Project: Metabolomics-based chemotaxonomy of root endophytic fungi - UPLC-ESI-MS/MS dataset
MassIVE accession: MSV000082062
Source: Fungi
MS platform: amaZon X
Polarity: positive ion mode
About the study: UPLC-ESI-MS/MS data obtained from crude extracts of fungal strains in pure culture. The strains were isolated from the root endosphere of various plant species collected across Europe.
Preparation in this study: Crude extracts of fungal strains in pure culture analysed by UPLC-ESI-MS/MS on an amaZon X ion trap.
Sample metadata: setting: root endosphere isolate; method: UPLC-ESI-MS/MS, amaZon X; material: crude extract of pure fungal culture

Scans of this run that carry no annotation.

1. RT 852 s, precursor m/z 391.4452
148.9984	100
279.0207	32
166.9588	23
113.1159	7
149.9733	6
280.0164	5
168.0430	4

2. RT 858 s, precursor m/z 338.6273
321.2911	100
303.2672	84
304.2731	23
322.2946	18
163.1687	15
135.0879	14
177.1299	14
149.1220	13
229.1714	9
205.2190	9
282.2964	8
121.0419	7
111.1478	7
283.2054	7
240.2126	6
257.2433	6
269.1949	6
254.1785	6
226.2390	6
179.2042	5
128.1705	5
191.1153	5
109.0497	4
139.1080	4
297.2068	4
215.1470	4
227.0928	4
152.9779	4
247.1698	4
212.1962	4
251.2012	4
159.1156	4
173.0896	3
201.1595	3
137.1272	3
265.0963	3

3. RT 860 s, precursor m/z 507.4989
489.2166	100
381.1438	38
194.9973	34
490.2002	31
252.1488	18
243.0634	13
313.2159	13
491.3176	12
351.1241	12
421.0875	12
461.3264	11
251.0877	11
465.6811	10
237.2449	10
391.2455	10
349.3200	9
411.3075	9
421.3470	9
348.9746	8
249.0988	8
423.1361	8
299.0499	8
283.2013	8
445.1712	7
468.3871	7
300.1298	7
301.1606	7
382.1234	7
350.1485	7
379.2842	7
420.3014	7
467.4797	7
465.1826	7
378.3048	6
478.5560	6
222.0531	6

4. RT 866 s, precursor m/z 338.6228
321.2766	100
303.2488	98
304.2180	19
322.2683	19
229.1606	15
149.0987	14
283.1828	13
135.1528	12
201.1284	12
121.1491	11
219.1400	10
163.1448	9
243.1968	9
111.1108	9
177.1565	9
109.0929	9
257.1190	8
213.1052	8
191.1357	8
161.0880	8
167.1309	7
198.1076	7
281.1709	7
189.0725	7
173.1801	7
255.1731	6
193.2326	6
236.9787	6
245.1405	6
268.2278	6
199.1511	6
296.3314	5
226.2609	5
205.1513	5
203.1082	5
212.1528	5

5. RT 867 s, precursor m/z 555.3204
536.3811	100
537.3683	54
536.6472	49
538.4454	42
511.2368	40
296.3271	38
298.2800	35
297.2133	29
282.3411	29
371.1558	27
299.2650	19
326.2393	18
513.1348	17
539.0004	16
347.1484	15
327.2287	13
537.5450	13
535.3059	13
493.3243	13
467.3590	13
313.1364	13
519.4594	12
510.3907	12
280.2320	12
300.2511	12
367.2811	11
546.2718	11
301.3190	11
219.0054	11
550.6196	11
269.1159	11
439.2749	11
228.2718	10
474.3310	10
514.2721	10
328.0854	10

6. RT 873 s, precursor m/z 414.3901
369.1954	100
302.1848	33
229.9253	32
396.3086	29
288.1124	28
397.3186	20
301.1646	16
370.2235	14
394.2747	12
116.0427	11
171.9804	11
325.2472	11
395.1914	11
385.1848	10
264.1893	10
261.1151	10
232.2080	10
315.0645	10
330.2770	9
276.0806	9
394.8144	9
354.2842	9
344.2849	8
358.1858	8
285.2390	8
273.1140	7
386.2350	7
303.0457	7
367.2139	7
234.0786	7
248.1188	7
247.0244	7
206.0568	6
172.9890	6
339.1877	6
204.1027	6

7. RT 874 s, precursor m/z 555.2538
536.5150	100
537.5193	57
511.2277	38
298.2513	31
297.2495	28
327.2283	24
467.2633	22
310.2115	18
296.1991	16
509.2767	15
538.3904	14
550.6550	14
535.3811	12
449.1689	12
539.3339	12
553.3960	12
423.1087	11
347.0594	10
493.2658	10
234.8657	10
264.2649	10
425.2524	9
544.1649	9
405.1955	9
399.2557	8
371.1025	8
423.3021	8
532.7941	7
473.1379	7
508.9637	7
471.1595	7
270.2193	7
170.9906	6
519.3480	6
311.3162	6
299.3515	6

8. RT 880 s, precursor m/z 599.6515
367.2671	100
432.1804	81
555.2564	47
385.1759	41
581.3989	21
368.2203	20
571.2443	16
556.2103	15
432.2828	15
537.1786	14
515.2699	14
387.2404	13
478.3342	13
259.0849	13
177.1036	12
483.3134	12
385.8690	11
386.3157	11
539.4540	11
307.9280	10
365.1194	10
361.0023	10
353.1155	10
512.1923	10
433.1887	10
582.3257	10
198.9593	9
385.2969	9
467.0562	9
565.2727	9
283.1313	8
419.3034	8
342.3867	8
187.1292	8
335.1161	8
469.2752	8

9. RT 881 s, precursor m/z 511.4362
283.1917	100
467.1820	41
493.3234	35
256.3073	31
407.3365	30
303.0206	25
349.2563	20
465.2786	20
328.1034	18
348.2009	17
468.1873	17
491.3622	16
221.0265	15
311.1190	14
495.4164	13
327.1841	12
273.0410	12
401.2080	12
284.1434	11
326.9293	11
284.3224	11
495.0645	10
452.1977	10
449.0466	10
342.9129	10
289.3379	10
298.2717	10
500.8051	10
272.2756	9
492.4856	9
483.1825	9
409.2652	9
329.2406	9
403.3659	8
400.3342	8
347.1955	8

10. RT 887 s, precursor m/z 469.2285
467.1858	100
270.1730	54
172.0407	11
452.2870	11
227.1585	7
364.1782	6
394.1155	6
343.1156	5
409.4105	5
371.1470	4
283.2232	4
450.4183	4
259.1355	4
439.9598	4
197.9898	4
451.3510	3
160.1468	3
187.0534	3

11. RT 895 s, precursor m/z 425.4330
423.2132	100
407.2571	87
357.1159	31
365.1184	30
408.2488	28
215.0761	27
378.1794	22
406.2533	22
284.7742	19
225.1447	18
301.0894	18
405.4134	15
339.1104	13
384.3031	13
184.1552	12
201.1096	12
322.2123	12
283.0877	12
363.3518	12
325.0684	12
195.0730	11
273.0535	11
361.2585	10
365.2948	10
182.1059	10
378.9967	10
314.2094	10
380.2713	10
354.3133	9
379.2492	9
295.0843	9
174.9854	9
196.0843	9
173.0149	8
341.1445	8
238.9644	8

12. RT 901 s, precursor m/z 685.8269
599.2998	100
683.4888	74
473.3031	51
547.5217	47
537.1781	40
578.1158	40
513.2935	38
612.1782	36
600.3192	34
639.4279	32
519.2094	30
333.9600	27
381.3033	24
362.8658	24
429.3030	21
661.6152	21
405.3378	20
572.3668	18
407.1555	18
623.0529	17
597.0847	16
327.0229	15
668.3342	15
650.6156	15
514.2408	14
441.4588	14
649.4590	14
556.3649	14
651.1467	13
651.3730	11
545.2401	11
517.8025	11
597.3966	11
200.8957	11
456.1154	11
316.1150	11

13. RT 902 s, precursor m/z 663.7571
607.3158	100
551.2678	75
552.2516	35
495.2726	28
608.3071	27
496.2761	20
553.2650	5
497.3075	4

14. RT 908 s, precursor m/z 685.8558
360.8656	100
599.1694	66
332.7726	64
514.3030	60
261.1470	55
643.3347	48
389.1781	42
405.2094	41
558.7106	35
406.2718	34
622.1224	34
574.3032	33
601.3071	31
618.4903	27
666.3654	26
355.2403	26
399.4904	22
429.9903	17
651.6472	17
429.2511	16
601.4590	9
485.2711	8

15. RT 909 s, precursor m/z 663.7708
607.3010	100
551.2939	79
552.2627	33
495.2586	29
608.3063	23
496.2153	19
553.2747	7
497.3198	4
609.2559	3

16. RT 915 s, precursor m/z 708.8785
663.3579	100
664.3486	34
607.3387	34
608.2623	14
552.2670	6
665.3338	5
551.2679	3
608.4363	3

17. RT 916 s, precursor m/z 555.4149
536.4789	100
537.4371	55
298.1763	36
511.2470	31
313.1718	24
538.3235	22
327.1498	18
328.3500	18
512.2508	18
222.1393	14
282.1705	14
445.8343	13
467.2852	12
310.3034	12
529.2722	12
423.0896	11
281.3243	11
493.2275	10
405.1627	10
372.1649	10
483.3666	10
352.7502	10
297.1912	10
536.1595	10
330.2246	9
314.1195	9
538.0605	9
235.1476	9
300.1908	9
265.1187	9
509.8655	8
490.4906	8
347.1158	8
457.4908	8
371.3848	8
452.8655	8

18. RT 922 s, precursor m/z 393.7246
268.1396	100
269.1228	36
134.0859	23
267.1779	18
335.2351	15
323.2095	11
199.1348	10
270.1330	9
251.1075	9
309.1854	8
265.1381	7
211.0589	7
283.1592	6
375.2425	5
213.1592	4
322.2413	4
291.1649	4
223.0943	4
253.1613	3
295.1944	3
336.2560	3
215.0383	3

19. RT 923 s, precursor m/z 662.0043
489.3290	100
405.1811	42
490.3566	26
406.1882	8
551.2209	7
495.2090	4
607.3361	3

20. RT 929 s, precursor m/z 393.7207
268.1156	100
269.1500	38
267.1409	24
134.0768	18
335.2943	12
323.2390	10
251.1413	8
199.0814	8
211.1255	8
227.1237	5
322.2178	5
309.1952	5
270.1757	5
375.2562	4
215.1395	4
225.0884	4
349.1668	4
213.0640	4
291.1970	4
239.0977	3

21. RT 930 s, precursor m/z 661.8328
489.3177	100
405.1788	37
490.3207	28
551.2432	17
495.2086	13
607.3658	9
406.2099	8
491.3381	3
543.3162	3

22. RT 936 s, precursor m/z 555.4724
511.1924	100
536.4883	71
537.4435	41
371.2461	40
385.1077	27
538.4346	27
540.4000	24
204.2441	23
388.1447	21
417.4283	21
467.2083	20
305.1155	20
546.2406	20
310.1516	19
298.3545	18
361.0532	17
386.4005	15
281.1154	14
489.2721	14
442.2720	14
424.1207	13
495.3346	13
213.0371	13
231.2718	13
199.1695	12
514.4249	12
327.1946	12
297.1156	11
399.2480	11
311.2307	11
509.2090	11
406.2412	11
218.0532	11
257.1792	11
393.2719	11
208.9594	11

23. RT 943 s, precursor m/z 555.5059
536.5366	100
537.3731	69
511.2789	54
512.2588	45
327.1312	31
311.3192	31
371.1870	26
235.0461	21
222.1742	21
493.1817	21
281.0493	18
537.5806	18
429.2070	18
333.3030	16
287.0904	16
539.1797	16
258.2407	15
423.2179	15
393.0845	14
535.5619	14
280.1628	14
553.6470	13
387.0132	12
405.2349	12
283.3260	12
536.0848	12
449.2323	12
471.3686	12
361.1671	12
313.2190	12
231.1779	11
509.3677	11
298.2692	10
518.3134	10
257.2037	10
491.2515	10

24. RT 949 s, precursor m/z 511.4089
467.1704	100
283.1381	89
327.1754	73
325.1104	72
495.2914	69
369.0534	46
384.2316	38
218.8972	31
259.0248	27
466.3844	26
493.2075	26
371.1754	23
496.6806	23
342.9406	21
317.0194	18
300.0870	18
256.1965	17
395.1481	15
387.1310	15
303.1738	14
328.2038	13
469.2417	13
285.1704	13
345.0532	13
199.9280	13
261.1728	13
185.0216	13
468.2629	12
423.1826	12
492.4260	11
496.3344	11
405.3342	11
410.3660	10
452.4235	10
153.1157	10
466.1156	10

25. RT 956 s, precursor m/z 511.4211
495.3189	100
467.1574	80
343.0245	78
327.1185	65
283.1402	58
427.1909	45
303.1507	43
425.1379	41
256.0977	39
449.1776	39
285.3517	34
493.2139	33
371.2079	32
373.1201	30
441.0911	29
468.1711	28
446.2017	26
177.1111	26
428.1697	22
284.1938	21
465.1981	20
452.4131	20
423.2224	20
322.2092	18
494.1724	18
494.4631	18
320.1832	17
259.1956	16
439.1156	16
451.4790	16
465.4869	16
372.0898	15
365.2732	15
502.3966	14
395.0836	14
493.3473	14

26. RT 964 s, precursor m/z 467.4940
451.2151	100
421.2762	90
449.4526	70
239.1077	57
283.0783	56
259.0789	55
423.2023	52
242.9177	44
354.9594	44
450.3133	42
198.9121	34
240.0899	28
311.1283	28
189.1303	27
159.0293	25
422.3992	24
419.2994	24
409.4350	23
327.1895	19
144.9983	18
270.7264	18
149.1837	18
451.4374	18
462.2804	17
297.0220	17
371.2329	17
403.2097	17
137.1414	16
384.0847	16
396.9906	15
271.9478	14
195.9835	14
447.7120	14
391.2092	14
462.7431	14
410.3218	14

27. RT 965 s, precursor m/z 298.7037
279.9707	100
261.1685	52
241.1158	49
253.0529	45
112.1156	43
169.9594	41
167.0842	37
238.2310	37
235.0483	35
209.0533	34
256.0229	33
133.1634	33
280.1500	32
237.1781	31
279.3004	30
129.1152	30
125.1676	25

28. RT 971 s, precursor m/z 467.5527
239.0355	100
451.3027	83
423.1211	59
259.0886	56
421.2981	50
355.0059	48
283.2426	43
133.0277	29
407.3631	29
421.8487	26
449.3863	22
355.9907	21
231.1457	20
420.1784	20
425.3690	19
196.0656	18
261.0974	18
376.1468	18
420.9603	18
203.1955	18
255.1647	18
161.0974	17
422.4088	16
325.1696	16
449.2172	16
131.0777	15
336.8034	15
240.0775	14
410.4431	14
189.2408	14
366.0220	14
177.1535	13
312.1953	13
311.1760	12
405.1506	12
386.1469	11

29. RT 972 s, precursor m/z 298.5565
280.1286	100
179.9804	79
251.2498	51
279.1545	47
185.1873	42
123.1055	40
252.0844	39
182.0226	35
262.9282	33
245.3036	27
139.0838	23
148.1153	22
166.9648	22
256.1745	20
120.0531	19
264.9588	18
207.1781	18
219.0530	17
253.8653	17

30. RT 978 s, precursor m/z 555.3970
536.4451	100
371.1312	86
537.3689	79
511.1815	77
553.4047	61
387.0802	52
449.3638	47
538.3928	43
327.1741	40
310.2470	28
471.9772	26
296.2251	26
425.3290	26
373.1157	24
298.2563	22
491.5846	21
467.2400	20
509.1816	20
485.2911	19
372.1592	17
311.2628	17
361.3356	16
466.3996	16
282.1821	16
367.1051	16
410.3656	16
535.4265	16
257.0193	16
301.1496	15
483.2596	15
256.2098	15
239.1141	15
264.1526	15
441.4120	15
379.1157	15
539.3057	14
